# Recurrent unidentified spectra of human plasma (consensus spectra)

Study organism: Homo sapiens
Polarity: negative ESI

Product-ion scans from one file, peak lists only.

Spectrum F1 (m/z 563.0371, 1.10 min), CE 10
| m/z | rel. int. |
|---|---|
| 379.013 | 100 |
| 520.030 | 81 |
| 357.031 | 40 |
| 373.026 | 16 |
| 521.032 | 10 |
| 380.016 | 7 |
| 358.033 | 3 |
| 330.021 | 3 |
| 400.995 | 1 |

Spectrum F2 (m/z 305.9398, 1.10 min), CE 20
| m/z | rel. int. |
|---|---|
| 305.939 | 100 |
| 269.962 | 94 |
| 287.973 | 29 |
| 238.025 | 13 |
| 270.965 | 8 |
| 161.905 | 7 |
| 180.066 | 6 |
| 125.873 | 6 |
| 162.912 | 4 |

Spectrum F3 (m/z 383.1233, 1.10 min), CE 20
| m/z | rel. int. |
|---|---|
| 383.122 | 100 |
| 180.067 | 93 |
| 202.049 | 53 |
| 92.928 | 15 |
| 201.959 | 15 |
| 181.070 | 5 |
| 347.055 | 5 |
| 266.803 | 4 |
| 150.886 | 4 |
| 94.925 | 3 |
| 208.845 | 3 |
| 253.990 | 3 |
| 119.947 | 3 |
| 201.947 | 3 |
| 203.051 | 1 |

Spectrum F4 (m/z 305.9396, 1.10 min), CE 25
| m/z | rel. int. |
|---|---|
| 269.962 | 100 |
| 305.939 | 35 |
| 287.973 | 28 |
| 162.913 | 22 |
| 161.905 | 19 |
| 180.066 | 14 |
| 125.873 | 13 |
| 270.965 | 8 |
| 238.025 | 7 |
| 163.921 | 5 |
| 225.972 | 4 |
| 223.957 | 3 |
| 116.907 | 3 |

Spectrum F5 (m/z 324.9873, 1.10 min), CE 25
| m/z | rel. int. |
|---|---|
| 80.917 | 100 |
| 92.928 | 9 |
| 78.919 | 8 |
| 158.845 | 3 |
| 183.016 | 3 |
| 150.887 | 2 |
| 285.990 | 2 |
| 241.999 | 2 |
| 167.021 | 2 |
| 140.010 | 1 |
| 208.845 | 1 |
| 174.839 | 1 |

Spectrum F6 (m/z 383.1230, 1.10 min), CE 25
| m/z | rel. int. |
|---|---|
| 180.066 | 100 |
| 202.048 | 44 |
| 167.021 | 35 |
| 383.122 | 21 |
| 181.070 | 6 |
| 134.047 | 5 |
| 203.052 | 2 |
| 215.068 | 2 |
| 220.059 | 2 |
| 80.916 | 1 |
| 163.040 | 1 |
| 168.024 | 1 |
| 124.991 | 1 |

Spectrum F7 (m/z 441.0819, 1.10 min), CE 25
| m/z | rel. int. |
|---|---|
| 238.025 | 100 |
| 260.007 | 13 |
| 180.066 | 9 |
| 202.048 | 8 |
| 239.029 | 6 |
| 405.104 | 5 |
| 383.121 | 2 |
| 216.940 | 1 |
| 119.946 | 1 |
| 167.021 | 1 |

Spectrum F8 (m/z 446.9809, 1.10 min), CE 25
| m/z | rel. int. |
|---|---|
| 183.016 | 100 |
| 139.027 | 8 |
| 167.021 | 6 |
| 96.021 | 6 |
| 140.011 | 6 |
| 184.020 | 4 |
| 262.957 | 3 |
| 69.010 | 3 |
| 248.004 | 3 |
| 240.975 | 3 |
| 264.019 | 2 |
| 219.951 | 2 |
| 218.967 | 2 |
| 270.798 | 2 |
| 97.004 | 2 |
| 165.005 | 1 |
| 204.998 | 1 |
| 94.925 | 1 |
| 92.928 | 1 |
| 99.957 | 1 |
| 346.015 | 1 |

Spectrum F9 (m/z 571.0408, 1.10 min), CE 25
| m/z | rel. int. |
|---|---|
| 167.021 | 100 |
| 403.012 | 89 |
| 299.001 | 89 |
| 404.014 | 9 |
| 277.019 | 7 |
| 300.004 | 6 |
| 269.026 | 5 |
| 341.011 | 5 |
| 401.997 | 3 |
| 357.031 | 3 |
| 191.019 | 3 |
| 168.024 | 3 |
| 400.995 | 2 |

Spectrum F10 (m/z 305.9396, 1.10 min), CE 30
| m/z | rel. int. |
|---|---|
| 269.962 | 100 |
| 162.913 | 71 |
| 180.066 | 43 |
| 161.905 | 41 |
| 125.873 | 35 |
| 287.973 | 24 |
| 305.939 | 13 |
| 116.907 | 11 |
| 163.920 | 11 |
| 223.957 | 11 |
| 117.915 | 10 |
| 238.025 | 9 |
| 270.965 | 7 |
| 127.870 | 7 |
| 225.973 | 7 |
| 241.967 | 5 |
| 174.016 | 5 |
| 163.040 | 5 |
| 102.956 | 4 |
| 198.889 | 4 |
| 134.894 | 4 |
| 141.912 | 4 |
| 119.050 | 3 |
| 144.945 | 2 |
| 126.905 | 1 |

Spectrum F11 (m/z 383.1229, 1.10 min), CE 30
| m/z | rel. int. |
|---|---|
| 180.066 | 100 |
| 167.021 | 40 |
| 202.048 | 33 |
| 181.070 | 7 |
| 134.047 | 5 |
| 163.040 | 3 |
| 383.122 | 3 |
| 203.051 | 2 |
| 168.024 | 2 |
| 215.067 | 1 |
| 80.916 | 1 |

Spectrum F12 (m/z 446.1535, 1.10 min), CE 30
| m/z | rel. int. |
|---|---|
| 167.021 | 100 |
| 183.016 | 15 |
| 128.035 | 7 |
| 185.056 | 6 |
| 266.976 | 4 |
| 168.024 | 4 |
| 264.019 | 3 |
| 399.088 | 3 |
| 124.015 | 2 |
| 282.074 | 2 |
| 291.030 | 2 |
| 296.089 | 2 |
| 96.020 | 2 |
| 139.026 | 2 |
| 400.091 | 1 |

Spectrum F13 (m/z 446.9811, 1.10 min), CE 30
| m/z | rel. int. |
|---|---|
| 183.016 | 100 |
| 167.021 | 11 |
| 139.027 | 10 |
| 140.010 | 9 |
| 96.021 | 9 |
| 69.010 | 7 |
| 184.020 | 4 |
| 94.925 | 4 |
| 264.019 | 4 |
| 97.005 | 3 |
| 219.951 | 3 |
| 165.005 | 2 |
| 92.928 | 2 |
| 99.957 | 2 |
| 248.003 | 2 |
| 256.917 | 2 |
| 204.997 | 2 |
| 218.966 | 2 |
| 240.974 | 1 |
| 270.797 | 1 |
| 210.842 | 1 |
| 262.956 | 1 |
| 212.839 | 1 |
| 410.950 | 1 |
| 244.945 | 1 |

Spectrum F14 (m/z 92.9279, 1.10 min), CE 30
| m/z | rel. int. |
|---|---|
| 92.928 | 100 |
| 65.014 | 9 |
| 65.039 | 6 |
| 90.904 | 1 |

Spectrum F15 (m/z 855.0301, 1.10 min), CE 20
| m/z | rel. int. |
|---|---|
| 191.018 | 100 |
| 448.991 | 6 |
| 470.973 | 6 |
| 663.000 | 5 |
| 111.007 | 4 |
| 192.022 | 4 |

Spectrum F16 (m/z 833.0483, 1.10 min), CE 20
| m/z | rel. int. |
|---|---|
| 448.991 | 100 |
| 449.995 | 8 |
| 191.018 | 8 |
| 111.007 | 1 |

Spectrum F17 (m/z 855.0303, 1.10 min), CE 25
| m/z | rel. int. |
|---|---|
| 191.018 | 100 |
| 111.007 | 9 |
| 448.991 | 9 |
| 470.973 | 8 |
| 192.022 | 4 |
| 173.008 | 1 |

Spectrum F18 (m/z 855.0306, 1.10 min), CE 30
| m/z | rel. int. |
|---|---|
| 191.019 | 100 |
| 111.008 | 22 |
| 448.992 | 12 |
| 470.974 | 9 |
| 344.981 | 5 |
| 192.022 | 4 |
| 173.008 | 2 |
| 366.963 | 2 |
| 87.008 | 2 |
| 129.018 | 1 |

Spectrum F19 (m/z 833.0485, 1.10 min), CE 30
| m/z | rel. int. |
|---|---|
| 448.992 | 100 |
| 344.981 | 56 |
| 191.019 | 11 |
| 386.991 | 9 |
| 449.995 | 9 |
| 315.007 | 6 |
| 111.007 | 5 |
| 274.975 | 4 |
| 345.984 | 3 |
| 282.980 | 2 |
| 343.001 | 1 |
| 388.970 | 1 |

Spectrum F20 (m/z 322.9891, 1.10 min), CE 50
| m/z | rel. int. |
|---|---|
| 78.919 | 100 |

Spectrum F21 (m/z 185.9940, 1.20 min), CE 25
| m/z | rel. int. |
|---|---|
| 128.035 | 100 |
| 129.038 | 3 |

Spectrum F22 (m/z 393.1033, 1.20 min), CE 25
| m/z | rel. int. |
|---|---|
| 185.057 | 100 |
| 141.067 | 10 |
| 207.039 | 8 |
| 186.060 | 5 |
| 393.103 | 4 |

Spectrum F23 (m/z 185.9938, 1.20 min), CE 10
| m/z | rel. int. |
|---|---|
| 128.035 | 100 |
| 185.993 | 94 |
| 129.038 | 3 |

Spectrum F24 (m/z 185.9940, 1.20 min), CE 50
| m/z | rel. int. |
|---|---|
| 128.035 | 100 |
| 82.030 | 4 |
| 129.038 | 3 |
| 107.050 | 2 |
| 78.959 | 2 |
| 78.919 | 2 |
| 84.045 | 1 |
| 122.894 | 1 |
| 115.021 | 1 |

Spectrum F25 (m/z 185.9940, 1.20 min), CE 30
| m/z | rel. int. |
|---|---|
| 128.035 | 100 |
| 129.038 | 4 |
| 130.087 | 1 |
| 143.119 | 1 |

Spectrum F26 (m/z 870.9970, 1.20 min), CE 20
| m/z | rel. int. |
|---|---|
| 191.018 | 100 |
| 486.938 | 32 |
| 678.966 | 30 |
| 448.992 | 22 |
| 111.007 | 8 |
| 192.022 | 4 |
| 679.970 | 3 |
| 487.944 | 1 |

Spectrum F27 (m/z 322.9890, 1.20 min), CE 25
| m/z | rel. int. |
|---|---|
| 78.919 | 100 |

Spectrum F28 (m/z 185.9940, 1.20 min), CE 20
| m/z | rel. int. |
|---|---|
| 128.035 | 100 |
| 185.994 | 5 |
| 129.038 | 3 |

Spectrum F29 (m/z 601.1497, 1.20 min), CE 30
| m/z | rel. int. |
|---|---|
| 185.057 | 100 |
| 393.102 | 56 |
| 207.038 | 22 |
| 394.106 | 6 |
| 415.085 | 6 |
| 186.060 | 4 |
| 141.067 | 2 |
| 229.020 | 1 |

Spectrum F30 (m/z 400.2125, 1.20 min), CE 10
| m/z | rel. int. |
|---|---|
| 400.211 | 100 |

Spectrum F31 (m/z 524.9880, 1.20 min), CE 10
| m/z | rel. int. |
|---|---|
| 427.010 | 100 |
| 332.960 | 22 |
| 428.013 | 13 |
| 191.019 | 12 |
| 524.987 | 7 |
| 333.964 | 1 |

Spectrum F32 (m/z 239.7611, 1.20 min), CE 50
| m/z | rel. int. |
|---|---|
| 160.842 | 100 |
| 78.919 | 6 |
| 158.847 | 6 |
| 204.791 | 2 |
| 161.842 | 2 |
| 126.904 | 2 |

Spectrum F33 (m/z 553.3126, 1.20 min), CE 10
| m/z | rel. int. |
|---|---|
| 553.311 | 100 |

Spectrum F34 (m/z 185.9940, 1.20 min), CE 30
| m/z | rel. int. |
|---|---|
| 128.035 | 100 |
| 129.038 | 3 |

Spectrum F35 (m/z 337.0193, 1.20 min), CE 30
| m/z | rel. int. |
|---|---|
| 128.035 | 100 |
| 185.994 | 55 |
| 208.786 | 7 |
| 217.931 | 5 |
| 207.976 | 5 |
| 219.928 | 5 |
| 279.060 | 4 |
| 129.039 | 3 |
| 255.905 | 3 |
| 281.036 | 3 |
| 186.997 | 2 |
| 160.842 | 1 |
| 162.839 | 1 |
| 92.928 | 1 |

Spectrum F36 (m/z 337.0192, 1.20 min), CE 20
| m/z | rel. int. |
|---|---|
| 185.994 | 100 |
| 128.035 | 24 |
| 279.060 | 14 |
| 208.786 | 5 |
| 186.997 | 4 |
| 255.905 | 4 |
| 207.976 | 3 |
| 300.084 | 1 |
| 219.929 | 1 |
| 256.094 | 1 |
| 217.931 | 1 |
| 280.063 | 1 |
| 281.036 | 1 |

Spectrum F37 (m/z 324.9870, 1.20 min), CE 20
| m/z | rel. int. |
|---|---|
| 80.917 | 100 |
| 78.919 | 8 |
| 92.928 | 3 |

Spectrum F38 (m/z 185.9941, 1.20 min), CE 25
| m/z | rel. int. |
|---|---|
| 128.035 | 100 |
| 129.038 | 3 |

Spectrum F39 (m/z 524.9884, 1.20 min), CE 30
| m/z | rel. int. |
|---|---|
| 191.019 | 100 |
| 332.960 | 17 |
| 427.010 | 15 |
| 111.008 | 12 |
| 270.960 | 12 |
| 228.949 | 12 |
| 323.000 | 11 |
| 198.975 | 7 |
| 192.022 | 6 |
| 409.000 | 3 |
| 213.001 | 3 |
| 218.988 | 3 |
| 234.983 | 3 |
| 428.013 | 2 |
| 87.008 | 2 |
| 347.000 | 2 |
| 252.949 | 2 |
| 173.008 | 2 |
| 314.949 | 2 |
| 260.999 | 2 |
| 272.939 | 1 |
| 333.964 | 1 |

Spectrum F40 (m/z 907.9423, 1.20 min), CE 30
| m/z | rel. int. |
|---|---|
| 191.018 | 100 |
| 479.895 | 97 |
| 493.947 | 59 |
| 469.911 | 41 |
| 111.007 | 40 |
| 524.891 | 35 |
| 537.937 | 32 |
| 502.910 | 25 |
| 497.906 | 19 |
| 479.932 | 19 |
| 463.900 | 16 |
| 523.885 | 14 |
| 412.915 | 13 |
| 480.899 | 13 |
| 426.968 | 11 |
| 475.937 | 9 |
| 494.950 | 8 |
| 486.940 | 8 |
| 612.906 | 8 |
| 413.923 | 6 |
| 457.914 | 6 |
| 87.007 | 6 |
| 568.911 | 5 |
| 390.934 | 5 |
| 465.881 | 5 |
| 453.917 | 5 |
| 435.905 | 4 |
| 538.940 | 4 |
| 501.914 | 4 |
| 398.900 | 4 |
| 470.915 | 4 |
| 414.931 | 4 |
| 443.934 | 3 |
| 192.021 | 3 |
| 411.945 | 3 |
| 480.934 | 3 |
